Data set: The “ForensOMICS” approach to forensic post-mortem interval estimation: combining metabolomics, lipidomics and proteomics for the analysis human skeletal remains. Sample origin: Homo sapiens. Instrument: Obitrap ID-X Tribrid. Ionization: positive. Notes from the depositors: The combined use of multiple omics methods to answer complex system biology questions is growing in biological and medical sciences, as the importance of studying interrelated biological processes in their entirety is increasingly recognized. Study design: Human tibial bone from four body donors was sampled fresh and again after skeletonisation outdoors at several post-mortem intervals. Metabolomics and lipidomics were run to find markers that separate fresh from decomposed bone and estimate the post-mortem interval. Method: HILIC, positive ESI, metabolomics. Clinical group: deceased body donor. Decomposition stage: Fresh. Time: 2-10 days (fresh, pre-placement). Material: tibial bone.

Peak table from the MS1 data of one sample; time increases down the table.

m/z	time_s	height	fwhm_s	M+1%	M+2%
550.9191	385	3.1e4	17	-	-
203.0146	388	9.8e4	5	-	-
325.9548	388	4.3e4	6	-	-
199.1185	388	3.7e4	5	-	-
646.9690	388	3.3e4	29	-	-
275.9782	388	3.2e4	5	-	-
328.1607	389	4.0e4	7	-	-
350.1430	389	3.3e4	5	-	-
246.1806	389	3.3e4	5	-	-
753.4696	392	3.0e5	4	60	-
522.9999	392	2.9e5	23	62	-
665.4178	392	2.8e5	23	68	-
731.4569	392	2.8e5	5	84	-
621.3914	392	2.4e5	20	58	-
567.0258	392	2.3e5	26	84	-
581.7012	392	2.2e5	5	82	-
552.3507	392	2.1e5	27	91	-
775.4828	392	2.0e5	15	93	-
599.3784	392	1.9e5	23	58	-
538.0097	392	1.9e5	27	55	-
577.3653	392	1.8e5	10	52	-
608.3838	392	1.8e5	27	39	-
478.9741	392	1.6e5	22	72	-
797.4959	392	1.6e5	15	106	-
841.5216	392	1.5e5	4	68	-
118.0858	392	1.5e5	21	-	-
625.7274	392	1.3e5	14	-	-
799.5554	392	1.3e5	5	-	-
533.3395	392	1.3e5	15	62	-
863.5351	392	1.2e5	5	40	-
555.3522	392	1.2e5	23	-	-
734.5195	392	1.1e5	4	-	-
494.3181	392	9.9e4	9	-	-
511.3262	392	9.9e4	8	72	-
134.0708	392	9.3e4	4	-	-
655.0785	392	8.6e4	19	91	-
640.4025	392	8.6e4	5	124	-
740.4623	392	8.0e4	27	54	-
401.2614	392	8.0e4	3	37	-
137.0817	392	6.4e4	5	-	-
708.5100	392	5.6e4	4	-	-
784.4874	392	5.0e4	6	-	-
467.8020	392	4.5e4	58	-	-
379.2487	392	4.4e4	6	-	-
952.0886	392	4.3e4	4	-	-
607.4555	392	4.2e4	5	-	-
651.4826	392	4.1e4	10	-	-
627.1005	392	4.0e4	15	-	-
716.4351	392	3.7e4	9	-	-
739.5346	392	3.5e4	5	-	-
688.9355	392	3.3e4	9	-	-
466.4094	392	3.1e4	37	-	-
643.4046	392	2.9e5	14	62	-
709.4438	392	2.8e5	15	74	-
564.3575	392	2.6e5	30	-	-
508.3245	392	2.4e5	15	-	-
493.6495	392	2.2e5	22	-	-
819.5089	392	1.9e5	5	81	-
548.3918	392	1.7e5	3	-	-
652.4099	392	1.6e5	26	-	-
596.7111	392	1.6e5	6	73	-
611.0518	392	1.6e5	17	83	-
173.4587	392	1.4e5	5	-	-
624.4540	392	1.3e5	5	-	-
696.4360	392	1.2e5	15	-	-
821.5683	392	1.1e5	5	-	-
814.5745	392	1.1e5	9	-	-
885.5471	392	1.0e5	3	72	-
445.2875	392	8.7e4	15	-	-
836.5868	392	8.2e4	5	-	-
626.3959	392	8.1e4	3	-	-
464.2986	392	8.0e4	27	79	-
607.7624	392	8.0e4	6	-	-
923.6362	392	7.7e4	4	-	-
721.5052	392	7.7e4	26	-	-
844.0833	392	7.2e4	3	54	-
178.1220	392	7.1e4	3	-	-
907.5612	392	6.3e4	5	80	-
102.1274	392	6.1e4	31	-	-
930.0759	392	5.8e4	4	-	-
552.4821	392	5.8e4	15	-	-
539.7170	392	5.4e4	4	-	-
393.2091	392	5.0e4	4	-	-
699.1043	392	4.4e4	8	80	-
437.2348	392	4.3e4	4	-	-
945.6500	392	3.6e4	4	-	-
828.5142	392	3.4e4	10	-	-
430.2639	392	3.4e4	17	-	-
624.9555	392	3.3e4	20	-	-
515.2101	393	7.1e4	5	-	-
596.3766	395	2.0e5	13	-	-
508.6590	395	1.7e5	34	-	-
626.0618	395	1.3e5	21	-	-
229.1540	395	1.3e5	7	-	-
592.4182	395	1.2e5	19	-	-
555.8540	395	8.9e4	14	-	-
670.0881	395	5.6e4	17	-	-
612.0550	395	4.5e4	10	-	-
673.4953	395	4.4e4	13	-	-
767.4842	395	3.4e4	5	-	-
842.5246	395	5.7e4	14	-	-
582.7043	395	3.5e4	11	-	-
173.4607	396	2.3e5	3	-	-
570.7112	396	1.1e5	3	-	-
582.3700	396	1.1e5	16	-	-
451.7889	396	6.0e4	6	-	-
965.7145	396	5.5e4	6	-	-
524.0024	396	5.1e4	5	-	-
637.1129	396	4.5e4	6	-	-
732.9606	396	4.3e4	3	-	-
496.8145	396	3.7e4	10	-	-
392.3733	396	3.4e4	4	-	-
240.1012	396	3.3e4	4	-	-
440.3209	396	3.1e4	5	-	-
156.0764	399	3.6e4	4	-	-
508.9933	399	1.1e5	4	-	-
864.0365	399	9.3e4	19	-	-
822.0701	399	9.3e4	6	-	-
901.6231	399	9.1e4	3	32	-
134.1171	399	9.1e4	4	-	-
732.4601	399	8.0e4	6	-	-
684.4283	399	7.0e4	5	-	-
261.1551	399	6.7e4	4	-	-
597.3798	399	6.1e4	4	-	-
479.6428	399	5.9e4	13	-	-
929.5732	399	5.1e4	4	-	-
538.6778	399	4.9e4	4	-	-
445.7894	399	4.4e4	14	-	-
629.4695	399	4.3e4	13	72	-
386.2385	399	3.8e4	9	-	-
908.5606	399	3.7e4	7	-	-
741.4658	399	3.6e4	6	-	-
171.0760	399	3.6e4	7	-	-
474.2899	399	3.6e4	12	-	-
668.9822	399	3.5e4	17	-	-
261.1302	399	3.4e4	5	-	-
767.4847	399	3.3e4	5	-	-
921.6891	399	3.2e4	20	-	-
199.0708	400	1.7e5	5	-	-
104.1066	400	1.3e5	24	-	-
192.1378	400	1.2e5	4	-	-
622.3947	400	8.2e4	3	-	-
111.0913	400	7.2e4	38	-	-
669.7536	400	6.9e4	3	-	-
858.5998	400	6.5e4	5	-	-
612.7590	400	6.1e4	6	-	-
274.2734	400	5.6e4	9	-	-
198.0868	400	5.6e4	4	-	-
131.1175	400	5.3e4	3	-	-
888.1095	400	5.1e4	3	-	-
103.0862	400	5.0e4	11	-	-
886.5507	400	4.6e4	23	-	-
651.7883	400	4.5e4	5	-	-
965.7149	400	4.3e4	4	-	-
684.7635	400	4.3e4	12	-	-
114.0546	400	4.2e4	3	-	-
672.4095	400	3.9e4	6	-	-
377.3261	400	3.7e4	9	-	-
201.2401	400	3.5e4	16	-	-
343.1607	400	3.4e4	9	-	-
848.5129	400	3.3e4	9	-	-
392.7489	400	3.3e4	6	-	-
254.0533	400	3.2e4	3	-	-
328.2322	401	1.1e5	12	-	-
314.1815	401	9.4e4	6	-	-
607.4565	401	3.9e4	8	-	-
600.3817	401	3.8e4	6	-	-
189.1229	401	3.6e4	5	-	-
696.0091	401	3.3e4	5	-	-
783.5598	401	3.1e4	8	-	-
140.0814	401	3.8e4	6	-	-
563.7360	403	5.0e4	7	-	-
428.2134	403	4.1e4	9	-	-
665.7957	403	3.2e4	5	-	-
120.1015	405	4.8e4	11	-	-
118.0971	405	3.2e4	5	-	-
245.1602	406	1.2e5	5	-	-
344.1448	406	3.1e4	10	-	-
412.7832	406	4.0e4	5	-	-
945.6498	406	3.6e4	3	-	-
967.6626	406	3.5e4	8	-	-
687.6385	406	3.3e4	3	-	-
125.1070	406	3.2e4	6	-	-
144.1015	407	7.2e4	5	-	-
571.2475	407	3.8e4	4	-	-
712.3286	408	2.0e5	5	39	-
160.1076	408	1.1e5	5	-	-
179.1174	408	4.2e4	7	-	-
636.4449	408	3.3e4	7	-	-
126.0658	409	5.1e4	6	-	-
151.0862	409	4.2e4	8	-	-
114.0658	409	1.1e5	8	-	-
515.2101	410	1.5e5	5	30	-
519.0411	410	3.1e4	6	-	-
538.2861	410	5.4e4	5	-	-
521.7714	411	2.7e5	17	17	-
173.4603	411	2.3e5	5	-	-
451.7890	411	1.1e5	5	-	-
301.8877	411	8.1e4	9	-	-
519.7761	411	6.7e4	14	-	-
